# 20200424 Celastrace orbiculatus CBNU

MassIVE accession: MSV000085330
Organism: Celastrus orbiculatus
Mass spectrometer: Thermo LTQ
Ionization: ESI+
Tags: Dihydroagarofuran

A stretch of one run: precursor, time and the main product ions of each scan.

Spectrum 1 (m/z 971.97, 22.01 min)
715.54	3
725.57	2
729.72	11
730.72	5
922.91	2
939.96	9
940.77	3
953.81	100
954.93	40

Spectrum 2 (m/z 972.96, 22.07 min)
726.68	6
729.62	5
730.67	13
752.85	3
940.73	8
941.75	3
954.85	100
955.87	37

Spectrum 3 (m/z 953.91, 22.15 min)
465.48	2
545.73	2
585.39	3
603.55	12
629.64	24
630.71	16
643.88	2
679.54	10
693.68	7
711.55	100
712.71	38
729.59	28
730.56	2
893.92	2
921.86	14
925.88	2

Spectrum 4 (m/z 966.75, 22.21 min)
389.35	3
431.36	3
449.35	21
515.52	2
573.44	3
603.57	3
621.59	11
639.58	31
657.47	31
671.68	5
685.72	2
689.18	3
711.62	3
863.87	2
881.73	59
899.63	100
913.48	3
931.65	6

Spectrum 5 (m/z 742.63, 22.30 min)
245.34	3
389.17	2
413.53	3
449.42	33
453.48	3
461.41	19
481.80	3
513.51	4
531.40	6
561.61	3
585.63	5
613.95	3
639.64	12
643.59	7
657.58	100
675.61	61
699.36	3
709.74	4

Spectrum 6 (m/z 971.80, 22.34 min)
711.62	2
725.72	3
729.59	18
730.66	3
921.79	2
939.79	10
940.99	5
953.85	100
954.90	44

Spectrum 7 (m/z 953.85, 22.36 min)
572.46	2
597.64	2
629.54	31
630.71	16
661.75	4
679.50	4
707.63	2
711.64	100
712.61	20
729.69	36
730.68	9
921.75	10
922.86	5

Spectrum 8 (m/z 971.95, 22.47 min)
711.69	3
725.75	3
726.80	2
729.62	19
730.62	6
921.76	3
939.87	8
940.86	7
953.81	100
954.88	59

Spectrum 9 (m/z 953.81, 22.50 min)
603.53	5
629.56	36
630.67	6
679.56	4
693.44	2
699.72	2
711.56	100
712.73	28
729.66	22
730.68	7
921.84	8
922.73	5

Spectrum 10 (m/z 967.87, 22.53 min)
313.02	2
449.42	11
450.41	9
622.57	3
639.76	6
640.71	9
654.27	3
657.59	21
658.70	28
711.67	3
864.80	5
882.73	41
900.63	100
914.75	4
932.44	5

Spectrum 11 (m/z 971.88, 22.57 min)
700.69	5
725.56	4
726.70	3
729.60	21
730.63	7
921.94	4
939.78	9
953.84	100
954.92	47

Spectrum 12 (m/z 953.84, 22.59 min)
597.67	3
603.43	5
629.60	41
630.56	10
679.56	6
693.65	3
707.79	3
708.82	2
711.60	100
712.62	30
729.65	26
730.74	9
921.84	11
922.92	5
